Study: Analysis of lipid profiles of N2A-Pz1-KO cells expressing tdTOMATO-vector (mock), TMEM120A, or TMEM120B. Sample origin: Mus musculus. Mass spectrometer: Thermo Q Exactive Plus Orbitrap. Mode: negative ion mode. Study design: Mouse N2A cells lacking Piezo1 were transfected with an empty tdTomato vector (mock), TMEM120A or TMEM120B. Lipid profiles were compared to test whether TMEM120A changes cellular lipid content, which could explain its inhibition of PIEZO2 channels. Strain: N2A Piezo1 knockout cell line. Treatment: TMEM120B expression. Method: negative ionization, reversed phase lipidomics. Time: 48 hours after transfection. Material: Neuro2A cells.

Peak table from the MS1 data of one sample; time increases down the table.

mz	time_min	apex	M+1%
601.562	14.96	1.3e5	-
239.129	14.96	1.1e5	-
853.656	14.96	1.0e5	-
666.640	14.96	8.3e4	-
667.635	14.96	7.4e4	-
724.487	14.96	7.4e4	-
901.741	14.96	7.1e4	-
760.766	14.96	7.0e4	-
1135.332	14.96	6.8e4	123
627.622	14.96	5.6e4	-
600.568	14.97	1.8e5	-
463.452	14.97	1.6e5	-
907.679	14.97	1.6e5	-
725.495	14.97	1.6e5	-
706.989	14.97	8.1e4	-
211.134	14.97	7.3e4	-
847.864	14.97	7.0e4	-
880.660	14.97	6.2e4	-
831.819	14.97	5.2e4	-
309.280	14.97	5.2e4	-
316.907	14.97	5.1e4	-
486.898	14.98	9.7e4	-
819.830	14.98	8.3e4	-
1136.841	14.98	7.4e4	-
242.221	14.98	5.5e4	-
657.602	14.98	5.3e4	-
688.612	14.98	5.3e4	-
686.974	14.98	5.2e4	99
933.694	14.99	2.2e5	-
852.654	14.99	1.4e5	-
649.624	14.99	9.4e4	-
687.632	14.99	8.2e4	-
627.568	14.99	6.2e4	-
611.600	14.99	6.0e4	-
910.655	14.99	5.9e4	-
438.440	14.99	5.9e4	-
734.649	14.99	5.4e4	-
626.599	14.99	5.3e4	-
549.561	15.00	3.1e5	-
712.989	15.00	2.9e5	-
1012.723	15.00	1.9e5	-
700.486	15.00	1.9e5	81
992.736	15.00	1.8e5	-
665.572	15.00	1.1e5	-
790.656	15.00	1.1e5	-
915.728	15.00	9.3e4	-
527.483	15.00	8.6e4	-
690.577	15.00	7.0e4	-
241.056	15.00	6.4e4	-
701.514	15.00	5.5e4	-
477.027	15.00	4.8e4	-
637.625	15.01	3.4e5	-
650.609	15.01	3.1e5	43
906.676	15.01	1.9e5	-
257.240	15.01	1.2e5	-
1129.594	15.01	7.8e4	-
1148.340	15.01	6.4e4	121
733.600	15.01	3.7e5	44
743.642	15.01	2.8e5	46
725.997	15.01	1.5e5	-
465.009	15.01	8.2e4	-
595.542	15.01	5.7e4	-
648.620	15.02	1.4e5	-
1025.818	15.02	1.4e5	-
651.949	15.02	1.2e5	-
934.697	15.02	1.1e5	-
808.615	15.02	8.1e4	-
479.025	15.02	4.9e4	-
1013.727	15.03	1.2e5	-
820.834	15.03	5.3e4	-
692.658	15.04	2.4e5	62
648.631	15.04	1.8e5	55
228.205	15.04	6.2e4	-
966.721	15.04	6.1e4	-
908.678	15.04	6.0e4	-
772.588	15.04	5.0e4	-
914.788	15.04	4.9e4	-
1026.821	15.05	1.2e5	-
854.668	15.05	8.7e4	74
714.635	15.05	7.1e4	-
904.873	15.05	6.7e4	-
722.603	15.05	5.1e4	-
878.668	15.06	8.4e4	-
980.736	15.06	5.9e4	-
791.660	15.06	5.0e4	-
734.668	15.07	3.8e5	52
550.565	15.07	1.3e5	-
676.626	15.07	1.2e5	44
659.539	15.07	8.3e4	58
737.642	15.07	7.4e4	-
739.610	15.07	5.5e4	-
1038.738	15.07	5.1e4	-
225.150	15.07	4.7e4	-
713.997	15.07	3.5e5	-
460.330	15.07	7.8e4	-
754.696	15.07	6.6e4	-
619.525	15.07	6.4e4	-
267.144	15.07	6.2e4	-
267.233	15.07	5.1e4	-
466.471	15.07	5.0e4	-
